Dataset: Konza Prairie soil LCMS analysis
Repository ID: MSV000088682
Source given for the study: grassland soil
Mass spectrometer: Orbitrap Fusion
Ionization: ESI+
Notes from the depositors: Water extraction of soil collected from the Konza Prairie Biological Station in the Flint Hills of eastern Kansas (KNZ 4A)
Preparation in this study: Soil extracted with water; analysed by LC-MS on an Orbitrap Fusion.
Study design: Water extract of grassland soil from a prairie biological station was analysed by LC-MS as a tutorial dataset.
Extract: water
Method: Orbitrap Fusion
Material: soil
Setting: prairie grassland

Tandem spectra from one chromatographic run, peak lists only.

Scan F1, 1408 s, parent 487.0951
140.002 100.00 | 196.931 64.31 | 242.929 64.01 | 215.038 58.54 | 193.047 33.76 | 167.840 33.62 | 391.104 32.98 | 256.926 32.42 | 371.344 30.64 | 339.947 25.37 | 233.086 21.31 | 373.014 20.79 | 343.007 20.56 | 258.228 14.75 | 284.886 14.51 | 214.151 13.65 | 202.067 13.62 | 397.119 13.20

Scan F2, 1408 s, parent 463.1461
359.925 100.00 | 358.922 44.38 | 341.978 36.40 | 91.029 22.71 | 341.320 12.46 | 148.903 10.14 | 361.264 9.94 | 326.008 9.93 | 291.215 9.34 | 226.079 8.40 | 149.959 6.75 | 166.989 6.38 | 225.014 5.45 | 356.760 5.23 | 224.024 4.41 | 157.131 4.35 | 445.299 4.16 | 275.190 4.12

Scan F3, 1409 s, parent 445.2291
69.908 100.00 | 231.093 99.02 | 245.001 73.34 | 358.894 60.01 | 199.008 54.88 | 187.133 46.85 | 225.038 44.38 | 181.141 40.75 | 340.760 35.50 | 201.106 30.81 | 229.136 28.42 | 157.020 27.95 | 358.176 24.77 | 212.981 23.74 | 185.021 21.13 | 210.953 21.11 | 344.277 18.64 | 91.039 17.27

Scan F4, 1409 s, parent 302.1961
202.021 100.00 | 162.062 19.34 | 145.005 17.43 | 123.041 6.71

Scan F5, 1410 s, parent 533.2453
489.218 100.00 | 227.077 18.77 | 204.007 17.76 | 95.079 16.71 | 274.925 9.67 | 286.171 9.11 | 364.871 7.69 | 186.069 6.95 | 336.924 6.87 | 336.087 6.32 | 142.903 6.13 | 191.788 6.01 | 338.885 5.62 | 330.168 5.03 | 469.111 4.48 | 113.021 4.40

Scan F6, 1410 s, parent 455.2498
342.055 100.00 | 183.069 73.54 | 245.122 61.72 | 211.127 47.73 | 70.002 46.73 | 86.026 26.73 | 115.959 17.99 | 170.893 14.11 | 213.103 13.79 | 326.257 13.62 | 209.092 11.79 | 340.072 11.04 | 358.183 10.44 | 212.242 9.78 | 306.918 9.75 | 342.683 9.31 | 283.005 9.19 | 300.866 8.87

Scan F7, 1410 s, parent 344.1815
200.979 100.00 | 115.969 89.16 | 327.062 25.76 | 86.017 25.15 | 99.997 20.20 | 87.940 15.65 | 241.092 15.44 | 156.056 13.70 | 141.137 12.40 | 237.112 12.40 | 69.915 9.83 | 182.990 9.38 | 312.171 5.61 | 325.978 5.58 | 132.888 5.39 | 147.045 5.18 | 184.044 5.06 | 281.066 5.00

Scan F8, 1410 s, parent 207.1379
123.084 100.00 | 189.083 75.31 | 104.992 60.97 | 119.061 49.88 | 146.907 47.23 | 91.107 42.34 | 95.047 40.03 | 109.050 38.46 | 150.941 38.37 | 136.992 38.14 | 81.011 30.46 | 133.075 30.04 | 178.999 29.92 | 160.983 27.07 | 149.054 26.85 | 175.078 23.75 | 56.947 21.60 | 165.043 21.42

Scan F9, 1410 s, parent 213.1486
124.965 100.00 | 102.886 99.85 | 109.099 82.81 | 148.938 72.27 | 111.013 61.91 | 134.819 61.47 | 95.056 59.72 | 120.965 53.37 | 68.954 44.75 | 152.978 43.14 | 139.094 43.02 | 136.920 33.69 | 80.930 33.28 | 93.044 31.91 | 123.000 30.71 | 195.117 27.12 | 97.002 26.34 | 180.912 24.17

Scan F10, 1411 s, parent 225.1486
148.931 100.00 | 206.995 65.97 | 122.980 58.54 | 189.066 54.25 | 161.085 49.78 | 121.032 46.92 | 164.998 43.04 | 151.036 40.41 | 107.035 33.98 | 105.027 31.86 | 109.056 30.05 | 94.932 29.91 | 193.064 29.91 | 119.095 29.76 | 137.069 26.88 | 179.104 25.63 | 147.037 24.76 | 133.016 24.65

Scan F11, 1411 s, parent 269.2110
153.037 100.00 | 56.955 87.60 | 222.993 80.32 | 123.024 61.43 | 208.991 54.05 | 152.036 52.83 | 205.091 47.05 | 109.035 46.17 | 177.104 39.60 | 84.986 38.87 | 251.019 38.01 | 94.875 37.23 | 135.024 36.96 | 80.921 36.87 | 131.014 34.99 | 233.219 33.35 | 106.968 29.30 | 149.007 29.00

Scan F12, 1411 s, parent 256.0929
209.992 100.00 | 166.958 84.57 | 220.988 61.47 | 126.935 38.75 | 179.059 26.76 | 193.133 25.78 | 224.050 24.61 | 125.965 22.97 | 124.035 21.89 | 108.976 19.54 | 175.075 18.63 | 226.059 18.36 | 238.953 17.04 | 122.895 16.83 | 195.984 15.37 | 151.998 14.47 | 149.979 14.45 | 139.072 12.92

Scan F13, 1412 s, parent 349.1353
175.127 100.00 | 116.045 15.73 | 69.959 13.94 | 234.939 13.27 | 245.092 11.90 | 158.003 11.27 | 130.009 8.74 | 60.012 8.54 | 236.007 7.17 | 157.143 6.93 | 112.038 6.84 | 290.223 5.91 | 313.909 4.17

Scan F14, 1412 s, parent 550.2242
138.004 100.00 | 203.963 47.73 | 185.973 45.19 | 126.086 41.55 | 168.011 39.16 | 220.985 21.01 | 225.021 18.99 | 144.051 17.71 | 299.073 14.50 | 238.928 13.39 | 281.059 12.00 | 369.249 7.80 | 148.893 5.98 | 332.650 5.89 | 288.991 5.31 | 460.241 4.79 | 377.329 4.67 | 324.857 4.52

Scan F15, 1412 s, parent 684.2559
144.900 100.00 | 84.909 92.77 | 126.996 84.57 | 162.917 39.04 | 90.931 36.77 | 359.014 28.81 | 341.085 24.39 | 284.982 22.57 | 116.101 17.10 | 151.961 12.94 | 220.895 12.46 | 84.025 9.72 | 269.004 9.45 | 108.853 7.94 | 356.721 7.83 | 344.150 7.53 | 361.831 7.18 | 147.140 6.45

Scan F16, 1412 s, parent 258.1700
113.010 100.00 | 110.955 44.51 | 177.037 28.54 | 223.062 25.95 | 205.116 20.50 | 121.031 19.62 | 109.086 16.47 | 149.010 15.86 | 135.055 13.75 | 195.152 13.22 | 147.095 12.04 | 123.081 11.61 | 107.036 11.33 | 198.206 11.27 | 159.022 11.22 | 163.118 10.50 | 94.974 9.72 | 125.021 8.77

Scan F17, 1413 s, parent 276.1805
130.931 100.00 | 112.967 34.52 | 110.988 33.91 | 125.002 33.15 | 123.020 28.12 | 151.017 27.81 | 99.062 24.83 | 135.095 23.57 | 181.069 21.78 | 200.167 20.06 | 68.929 19.15 | 82.961 17.57 | 230.103 16.39 | 177.099 15.81 | 147.114 15.53 | 154.982 15.03 | 109.016 14.11 | 165.055 13.90

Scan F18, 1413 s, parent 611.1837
284.928 100.00 | 356.012 92.63 | 355.088 56.15 | 285.947 38.33 | 148.934 34.94 | 300.025 23.19 | 221.052 21.95 | 281.168 19.96 | 282.332 19.10 | 298.902 18.13 | 72.955 16.37 | 91.088 16.00 | 400.804 15.48 | 222.769 12.57 | 442.917 11.29 | 343.002 10.25 | 376.223 8.36 | 282.993 8.30

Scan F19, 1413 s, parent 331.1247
236.041 100.00 | 235.030 47.03 | 271.016 19.63 | 226.057 16.69 | 253.974 13.70 | 271.997 13.02 | 223.982 12.05 | 190.060 11.50 | 208.023 11.01 | 98.990 9.89 | 149.053 8.73 | 188.088 8.59 | 91.014 8.40 | 288.985 7.87 | 116.070 6.93 | 130.044 6.72 | 268.120 6.62 | 141.818 6.47

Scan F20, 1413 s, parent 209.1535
133.005 100.00 | 135.059 88.73 | 121.043 79.07 | 149.098 63.18 | 92.913 63.12 | 106.968 62.59 | 109.000 56.36 | 95.027 49.54 | 123.019 42.89 | 139.091 42.27 | 163.011 38.97 | 68.902 36.04 | 105.070 33.66 | 82.972 30.62 | 190.980 27.54 | 119.118 27.36 | 177.026 23.51 | 164.953 22.03

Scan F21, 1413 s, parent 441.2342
328.120 100.00 | 231.111 85.94 | 213.153 40.82 | 69.987 40.53 | 211.135 33.33 | 245.083 29.96 | 342.043 28.74 | 321.958 24.91 | 232.899 22.03 | 334.710 18.03 | 183.040 17.88 | 263.109 16.88 | 194.941 16.35 | 409.283 15.31 | 207.251 14.81 | 125.914 12.84 | 197.213 12.84 | 155.958 11.84

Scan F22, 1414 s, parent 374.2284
85.980 100.00 | 215.098 85.74 | 197.035 56.79 | 132.109 23.91 | 128.979 19.38 | 101.995 9.76 | 170.057 8.26 | 84.053 6.70 | 225.127 5.94 | 198.087 5.49 | 356.118 5.20 | 88.092 4.71 | 243.206 4.67 | 69.066 4.44 | 245.043 4.26

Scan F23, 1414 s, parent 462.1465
358.824 100.00 | 340.918 44.85 | 148.990 22.81 | 90.961 14.90 | 225.030 10.68 | 166.857 7.65 | 324.934 7.33 | 72.939 6.91 | 222.981 6.00 | 358.172 5.19

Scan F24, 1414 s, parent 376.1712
197.036 100.00 | 215.069 74.56 | 140.963 52.88 | 201.068 48.56 | 86.033 46.63 | 134.053 24.93 | 129.093 20.67 | 170.075 13.55 | 87.941 12.10 | 102.093 11.15 | 147.918 7.96 | 116.021 7.06 | 168.927 6.83 | 83.992 6.53 | 183.008 6.32 | 216.899 6.01 | 332.118 5.86 | 302.141 4.97

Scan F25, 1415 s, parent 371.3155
128.949 100.00 | 111.036 81.10 | 101.012 64.99 | 146.931 49.32 | 268.261 23.80 | 71.076 15.05 | 142.980 14.01 | 215.976 9.33 | 293.063 9.09 | 209.031 8.84 | 126.869 8.67 | 196.183 8.38 | 222.764 8.31 | 353.083 7.50 | 263.055 7.42 | 261.059 7.27 | 320.923 6.52 | 201.117 6.47

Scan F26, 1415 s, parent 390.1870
215.200 100.00 | 355.065 96.00 | 197.055 93.07 | 213.083 69.82 | 284.757 58.45 | 86.025 55.27 | 132.029 48.75 | 129.958 45.43 | 195.101 39.60 | 128.971 37.77 | 148.014 35.21 | 83.957 34.62 | 102.033 32.54 | 116.030 29.96 | 240.992 28.30 | 231.020 24.71 | 227.280 22.52 | 166.918 22.17

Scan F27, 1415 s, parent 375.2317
200.117 100.00 | 168.114 96.73 | 85.990 92.19 | 232.151 76.22 | 215.106 54.20 | 198.109 47.14 | 197.100 45.04 | 216.076 41.72 | 100.038 41.63 | 142.885 18.99 | 86.921 18.93 | 162.862 18.92 | 116.037 17.03 | 212.860 15.47 | 311.149 15.36 | 88.071 14.40 | 171.043 13.73 | 234.852 13.71

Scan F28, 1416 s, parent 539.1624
301.037 100.00 | 283.044 80.32 | 300.104 73.78 | 281.879 49.73 | 302.083 37.72 | 417.172 32.42 | 280.937 26.51 | 418.018 24.11 | 222.950 23.77 | 167.049 21.56 | 230.047 20.58 | 416.137 19.67 | 299.104 17.81 | 283.977 17.75 | 168.128 16.97 | 347.937 16.31 | 150.043 15.43 | 148.908 15.09

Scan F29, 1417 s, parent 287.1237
111.952 100.00 | 69.922 48.80 | 139.963 18.33

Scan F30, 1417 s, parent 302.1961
201.989 100.00 | 161.999 17.08 | 209.020 16.35 | 144.919 12.36 | 123.074 4.12

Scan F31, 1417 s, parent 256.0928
166.930 100.00 | 210.052 82.28 | 239.142 54.20 | 177.116 48.61 | 221.028 41.60 | 193.046 37.26 | 126.060 33.20 | 55.982 25.49 | 123.931 22.84 | 137.038 17.85 | 134.967 17.35 | 128.048 17.22 | 196.054 16.09 | 202.992 16.03 | 133.033 14.87 | 174.977 14.22 | 225.996 13.66 | 120.955 12.66

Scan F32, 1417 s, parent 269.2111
153.002 100.00 | 152.009 82.55 | 148.966 72.98 | 96.999 72.38 | 237.032 67.65 | 223.042 62.46 | 84.999 61.67 | 106.968 57.88 | 81.035 56.48 | 134.974 54.94 | 125.080 54.24 | 121.080 52.54 | 208.996 51.84 | 139.034 51.50 | 109.059 51.15 | 83.038 48.68 | 191.012 47.73 | 123.029 43.97

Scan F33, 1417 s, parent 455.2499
342.120 100.00 | 245.071 88.92 | 183.119 80.27 | 69.920 48.39 | 210.977 48.19 | 209.051 19.41 | 199.191 16.74 | 423.227 15.12 | 227.131 13.67 | 98.020 13.49 | 213.120 11.88 | 376.033 11.57 | 363.110 10.20 | 277.051 10.12 | 305.950 10.02 | 327.888 9.77 | 212.135 9.03 | 340.027 8.91

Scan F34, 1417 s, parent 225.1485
123.030 100.00 | 149.091 87.99 | 119.094 70.95 | 161.100 70.17 | 165.060 69.04 | 207.143 63.60 | 189.129 59.32 | 109.080 58.55 | 147.008 56.69 | 192.975 54.87 | 105.051 53.86 | 137.014 53.80 | 95.122 52.54 | 121.021 48.15 | 107.057 44.26 | 133.108 42.86 | 82.955 40.91 | 99.053 39.33

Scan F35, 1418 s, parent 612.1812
357.058 100.00 | 300.801 68.21 | 284.984 47.29 | 223.009 45.07 | 286.961 43.87 | 299.068 37.82 | 286.006 35.52 | 354.918 34.55 | 282.999 32.91 | 355.914 31.91 | 221.067 31.59 | 241.047 29.57 | 221.999 24.87 | 430.990 22.58 | 490.432 21.85 | 73.046 21.44 | 239.140 20.18 | 299.936 16.60

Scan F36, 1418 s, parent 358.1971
215.102 100.00 | 115.957 80.86 | 86.089 44.85 | 197.025 39.14 | 69.937 19.96 | 129.113 12.37 | 73.956 11.01 | 312.026 10.99 | 101.988 10.21 | 252.956 10.04 | 255.030 8.49 | 198.147 8.48 | 179.126 7.28 | 88.058 7.27 | 170.168 6.99 | 322.708 6.71 | 130.112 6.57 | 225.003 5.80

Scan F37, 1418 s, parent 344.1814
201.119 100.00 | 115.984 72.90 | 327.124 42.94 | 86.021 24.82 | 241.056 21.94 | 95.086 17.29 | 155.967 16.94 | 100.004 14.89 | 237.084 14.75 | 163.984 12.41 | 69.995 12.30 | 87.987 10.75 | 89.089 10.17 | 300.156 10.12 | 185.010 8.47 | 145.152 8.38 | 183.083 8.04 | 173.079 7.87

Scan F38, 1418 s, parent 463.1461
359.959 100.00 | 359.082 49.29 | 342.024 45.36 | 149.127 25.90 | 73.023 20.36 | 326.095 13.27 | 340.918 13.22 | 167.032 11.37 | 149.885 8.53 | 373.294 7.06 | 430.112 6.46 | 284.994 6.29 | 314.250 6.12 | 91.108 5.46 | 380.985 5.35 | 419.279 5.31 | 127.085 5.18 | 74.008 5.12

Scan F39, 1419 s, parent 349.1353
175.053 100.00 | 115.917 12.10 | 157.963 9.83 | 235.947 8.65 | 69.987 8.47 | 244.965 7.87 | 289.212 6.90 | 317.037 5.67 | 208.000 4.32

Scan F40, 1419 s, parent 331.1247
236.057 100.00 | 235.047 36.67 | 270.997 30.17 | 226.003 23.90 | 207.993 22.09 | 272.062 21.44 | 289.135 15.18 | 138.036 7.64 | 254.020 7.54 | 313.161 7.41 | 94.997 6.73 | 175.038 6.10 | 170.892 5.66 | 210.010 5.09 | 284.732 5.08 | 189.895 4.99 | 173.970 4.71 | 69.883 4.67

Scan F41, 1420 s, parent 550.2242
138.086 100.00 | 186.060 60.25 | 204.143 48.02 | 167.989 28.91 | 144.107 25.49 | 355.174 21.84 | 224.930 15.49 | 126.088 15.37 | 368.407 14.72 | 363.993 13.10 | 128.896 12.93 | 166.889 12.60 | 221.046 12.44 | 238.919 12.10 | 223.102 11.28 | 261.923 11.21 | 351.124 10.83 | 295.011 9.92

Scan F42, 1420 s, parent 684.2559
145.001 100.00 | 163.007 49.98 | 84.945 37.67 | 90.932 21.74 | 225.024 21.62 | 96.928 19.80 | 198.164 13.90 | 358.960 13.67 | 336.112 11.22 | 331.110 10.67 | 362.014 10.61 | 341.049 10.35 | 460.098 10.05 | 475.168 9.99 | 87.957 9.12 | 355.177 9.05 | 193.947 8.81 | 210.775 8.40

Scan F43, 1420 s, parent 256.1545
239.080 100.00 | 177.109 57.08 | 210.103 56.01 | 221.087 50.59 | 166.981 48.27 | 192.977 41.72 | 174.985 28.22 | 125.959 22.79 | 120.997 19.78 | 135.055 19.46 | 136.980 17.08 | 148.979 15.04 | 226.076 14.44 | 93.016 14.42 | 159.057 13.51 | 179.087 12.99 | 203.134 11.62 | 196.063 11.30

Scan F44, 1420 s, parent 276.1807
131.002 100.00 | 111.140 97.72 | 216.020 67.41 | 112.979 61.09 | 200.102 59.53 | 108.902 58.09 | 195.073 54.64 | 244.130 51.39 | 141.056 48.44 | 229.865 47.05 | 149.078 40.24 | 58.943 37.42 | 68.963 36.95 | 185.968 33.56 | 167.038 33.31 | 139.041 32.67 | 181.946 31.51 | 142.050 31.28

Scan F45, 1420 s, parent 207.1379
189.133 100.00 | 104.999 90.16 | 122.988 75.00 | 149.040 71.28 | 133.133 57.16 | 146.985 56.72 | 109.110 47.16 | 165.074 43.48 | 119.069 43.16 | 95.077 43.00 | 150.987 42.52 | 68.958 40.54 | 193.055 39.18 | 96.999 36.58 | 161.004 34.84 | 121.114 31.80 | 137.116 27.70 | 125.006 25.44

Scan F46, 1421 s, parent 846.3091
144.836 100.00 | 84.880 66.50 | 127.028 45.26 | 96.948 19.80 | 176.072 10.33 | 179.223 10.18 | 163.052 8.92 | 428.040 5.47 | 365.277 4.68

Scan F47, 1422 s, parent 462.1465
358.927 100.00 | 340.942 42.58 | 149.070 17.68 | 166.985 13.85 | 225.002 11.30 | 324.918 8.75 | 72.911 6.63 | 223.034 5.99 | 342.886 5.59 | 361.672 4.82

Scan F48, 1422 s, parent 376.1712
215.016 100.00 | 197.042 81.05 | 85.996 51.32 | 141.048 48.22 | 134.012 39.01 | 201.082 35.25 | 128.867 23.52 | 101.933 12.89 | 88.011 12.66 | 170.217 11.30 | 83.944 10.94 | 169.098 9.36 | 332.228 9.31 | 225.179 9.26 | 116.007 9.08 | 129.972 8.92 | 200.069 8.33 | 217.044 7.72

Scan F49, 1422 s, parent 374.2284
85.976 100.00 | 215.153 96.29 | 197.088 55.91 | 132.010 30.54 | 129.088 25.24 | 243.073 15.31 | 101.891 14.03 | 226.945 12.83 | 69.886 11.80 | 170.098 9.96 | 342.150 8.41 | 112.070 7.39 | 356.992 7.24 | 169.100 7.14 | 177.022 7.14 | 186.973 7.10 | 87.976 6.98 | 83.981 6.64

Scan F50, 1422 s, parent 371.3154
128.829 100.00 | 111.036 87.65 | 101.014 77.29 | 146.827 58.54 | 251.020 17.59 | 285.093 15.16 | 223.119 13.79 | 70.036 12.38 | 70.935 11.58 | 207.836 11.19 | 208.898 11.18 | 72.003 10.35 | 298.876 10.21 | 115.908 9.39 | 145.166 8.94 | 353.131 8.62 | 176.104 8.59 | 279.087 8.34

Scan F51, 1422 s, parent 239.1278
123.065 100.00 | 206.907 43.46 | 121.097 39.26 | 224.926 38.28 | 193.075 33.35 | 165.068 29.69 | 104.945 27.32 | 221.126 26.73 | 146.996 25.93 | 148.965 22.22 | 163.005 22.22 | 95.052 20.75 | 178.965 19.69 | 107.091 17.19 | 133.029 16.83 | 136.851 15.21 | 150.964 15.15 | 93.054 14.75

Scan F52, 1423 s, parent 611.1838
355.903 100.00 | 285.032 54.39 | 299.045 44.53 | 355.055 42.31 | 221.957 40.04 | 221.034 34.55 | 239.072 26.73 | 72.911 26.44 | 286.066 23.51 | 282.071 23.34 | 419.940 19.98 | 90.978 15.11 | 239.998 14.47 | 149.942 13.89 | 166.970 13.70 | 419.085 13.56 | 148.936 9.69 | 388.048 9.61

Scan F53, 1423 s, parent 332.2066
117.942 100.00 | 237.065 31.76 | 123.038 31.54 | 236.058 28.08 | 102.065 23.55 | 200.158 18.85 | 148.963 13.22 | 168.881 12.10 | 81.022 11.57 | 273.071 10.26 | 300.200 10.15 | 227.005 9.57 | 100.052 8.61 | 272.071 8.49 | 144.053 8.13 | 115.028 8.04 | 180.962 6.16 | 83.962 5.38

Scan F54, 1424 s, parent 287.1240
111.995 100.00 | 139.923 18.13 | 196.058 7.52 | 195.115 4.00

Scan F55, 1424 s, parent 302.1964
201.977 100.00 | 162.038 21.35 | 208.960 11.30 | 84.938 8.03 | 123.012 6.20 | 207.113 5.39 | 189.044 5.22 | 223.845 4.66 | 82.960 4.37 | 249.069 4.30 | 159.001 4.14

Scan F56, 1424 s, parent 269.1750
195.140 100.00 | 109.148 60.79 | 148.997 56.88 | 153.048 43.51 | 95.024 40.26 | 135.066 40.23 | 151.088 37.92 | 139.043 35.03 | 125.089 31.96 | 205.057 31.81 | 106.974 30.00 | 137.039 28.69 | 167.104 27.73 | 123.057 27.25 | 96.962 27.15 | 237.082 24.41 | 162.952 22.57 | 177.114 21.64

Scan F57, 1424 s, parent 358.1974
215.039 100.00 | 115.984 53.32 | 85.932 37.65 | 197.007 29.20 | 128.934 11.79 | 101.995 8.06 | 326.146 7.64 | 170.031 6.39 | 100.044 6.30 | 134.029 5.15 | 144.071 5.07 | 133.098 5.06 | 88.012 5.01 | 340.142 4.49 | 83.997 4.43 | 69.966 4.40 | 121.082 4.27 | 152.033 4.12

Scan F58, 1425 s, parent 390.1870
215.144 100.00 | 197.079 73.97 | 101.862 34.08 | 147.973 32.35 | 85.995 25.56 | 83.971 20.78 | 129.018 17.58 | 354.915 16.99 | 130.075 15.86 | 284.973 14.17 | 243.104 13.78 | 216.135 9.86 | 194.961 9.78 | 170.095 9.46 | 213.081 8.12 | 313.109 7.53 | 90.922 7.35 | 225.008 6.85

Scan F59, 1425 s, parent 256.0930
239.020 100.00 | 177.072 54.35 | 221.082 51.32 | 192.998 45.75 | 210.078 20.73 | 174.952 18.96 | 120.914 16.20 | 126.008 15.34 | 166.959 14.93 | 225.785 14.17 | 149.095 11.81 | 159.099 11.43 | 93.037 10.96 | 203.189 10.28 | 134.996 9.87 | 123.011 9.45 | 146.993 7.76 | 177.852 7.31

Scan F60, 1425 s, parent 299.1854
195.106 100.00 | 109.022 35.52 | 120.951 23.46 | 151.066 21.98 | 155.901 20.95 | 83.038 20.28 | 123.062 20.10 | 234.962 19.87 | 167.215 19.01 | 96.977 18.31 | 203.073 18.13 | 125.149 18.07 | 136.989 17.97 | 175.071 15.94 | 95.051 15.22 | 107.145 15.11 | 225.126 14.44 | 165.007 14.11

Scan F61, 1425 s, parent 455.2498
245.036 100.00 | 342.102 98.63 | 183.161 50.44 | 69.950 48.36 | 211.157 34.67 | 226.903 18.15 | 194.987 15.75 | 324.091 13.57 | 198.118 13.01 | 213.138 12.61 | 199.009 10.54 | 322.302 9.05 | 116.145 8.74 | 362.036 8.20 | 98.059 8.10 | 246.007 7.75 | 191.887 7.73 | 319.975 7.29

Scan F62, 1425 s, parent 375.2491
168.081 100.00 | 200.140 77.25 | 99.996 72.61 | 98.097 20.86 | 232.073 19.42 | 215.021 17.76 | 216.069 15.43 | 86.007 14.07 | 311.195 12.21 | 343.185 11.35 | 357.191 10.51 | 315.117 9.58 | 230.168 7.65 | 88.048 7.30 | 329.161 7.16 | 155.093 7.01 | 101.085 6.41 | 129.126 5.69

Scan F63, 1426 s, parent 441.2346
183.111 100.00 | 231.254 84.33 | 328.108 70.17 | 169.018 68.55 | 69.969 45.75 | 244.953 40.89 | 342.140 39.18 | 213.022 38.38 | 211.178 27.81 | 115.946 18.26 | 85.971 17.77 | 441.233 16.64 | 217.011 15.66 | 126.065 14.77 | 203.058 14.60 | 337.105 13.96 | 348.106 13.18 | 250.947 12.90

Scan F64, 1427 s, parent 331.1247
235.959 100.00 | 235.036 38.25 | 271.070 29.13 | 207.920 19.32 | 272.067 17.56 | 225.946 11.79 | 289.058 11.48 | 313.061 6.53 | 260.076 6.30 | 189.972 6.10 | 296.069 5.67 | 137.944 5.25 | 70.951 4.81 | 267.919 4.52

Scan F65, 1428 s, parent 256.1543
239.058 100.00 | 177.142 79.69 | 221.052 50.10 | 193.035 36.30 | 121.039 18.29 | 226.005 15.12 | 175.073 15.05 | 149.028 14.29 | 135.056 14.15 | 166.988 14.03 | 210.177 13.21 | 224.118 12.27 | 203.083 10.98 | 132.988 10.68 | 125.977 9.82 | 92.961 9.70 | 146.994 9.63 | 107.022 8.69

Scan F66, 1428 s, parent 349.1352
175.076 100.00 | 236.016 11.12 | 158.059 10.98 | 259.981 9.66 | 289.068 9.00 | 59.931 7.30 | 245.152 6.68 | 234.967 6.05 | 174.131 6.00 | 70.023 5.83 | 112.079 5.56 | 116.010 5.43 | 299.108 4.03

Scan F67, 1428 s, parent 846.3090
144.980 100.00 | 84.893 71.63 | 127.009 53.52 | 163.012 35.60 | 97.094 16.17 | 200.904 15.28 | 116.964 8.80 | 505.028 7.68 | 369.850 6.51 | 483.436 6.17 | 275.001 6.14 | 466.318 5.59 | 510.390 5.51 | 109.060 5.42 | 129.008 5.03 | 325.165 4.79 | 138.141 4.44 | 286.035 4.28

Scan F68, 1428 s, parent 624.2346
152.883 100.00 | 254.908 43.48 | 134.970 37.08 | 97.033 25.78 | 127.120 11.00 | 305.824 9.66 | 182.001 9.38 | 99.078 8.20 | 101.042 8.20 | 144.986 7.60 | 172.912 6.74 | 231.772 6.65 | 344.030 6.63 | 241.006 6.49 | 182.998 6.42 | 458.948 5.98 | 508.028 5.47 | 523.240 5.29

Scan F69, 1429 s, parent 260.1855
140.976 100.00 | 109.063 55.92 | 122.994 52.04 | 95.028 50.59 | 242.021 50.19 | 179.097 47.80 | 224.987 42.15 | 228.116 40.47 | 196.078 37.39 | 126.922 37.36 | 121.085 35.99 | 119.122 34.36 | 97.038 31.12 | 87.915 30.21 | 184.855 30.10 | 164.922 28.76 | 86.037 28.49 | 133.001 26.61

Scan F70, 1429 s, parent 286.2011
195.117 100.00 | 151.077 14.38 | 109.026 11.42 | 148.955 10.91 | 193.088 10.24 | 139.024 9.38 | 269.079 9.30 | 191.099 8.69 | 135.025 8.22 | 167.066 7.65 | 137.061 5.80 | 125.124 5.17 | 175.124 4.77

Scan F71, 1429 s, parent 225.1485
149.056 100.00 | 189.076 70.21 | 122.987 46.53 | 161.059 45.46 | 207.118 37.65 | 151.005 37.23 | 105.068 36.55 | 146.961 36.30 | 109.062 29.30 | 119.013 25.07 | 132.928 24.98 | 121.157 23.71 | 94.962 22.68 | 164.967 22.30 | 171.134 18.46 | 178.955 15.91 | 137.006 15.16 | 106.949 14.49

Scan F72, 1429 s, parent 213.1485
139.072 100.00 | 181.168 97.80 | 56.924 93.75 | 111.018 93.46 | 109.104 90.23 | 120.975 89.50 | 134.890 84.52 | 95.055 69.73 | 107.132 69.53 | 148.964 68.51 | 102.884 65.14 | 137.039 62.55 | 125.035 61.18 | 92.908 52.88 | 166.993 49.78 | 123.027 38.62 | 97.061 36.40 | 195.036 32.67

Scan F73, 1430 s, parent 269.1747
195.140 100.00 | 151.013 76.12 | 139.008 70.07 | 84.937 69.14 | 148.957 65.38 | 109.072 59.81 | 152.909 57.42 | 94.983 51.32 | 107.094 48.80 | 167.027 47.24 | 136.979 46.70 | 222.966 43.80 | 237.062 43.07 | 111.088 41.94 | 191.047 41.67 | 208.988 41.26 | 135.032 39.70 | 93.026 38.38

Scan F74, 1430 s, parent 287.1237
111.981 100.00 | 69.937 49.54 | 139.956 22.72 | 196.073 16.72 | 195.130 5.42
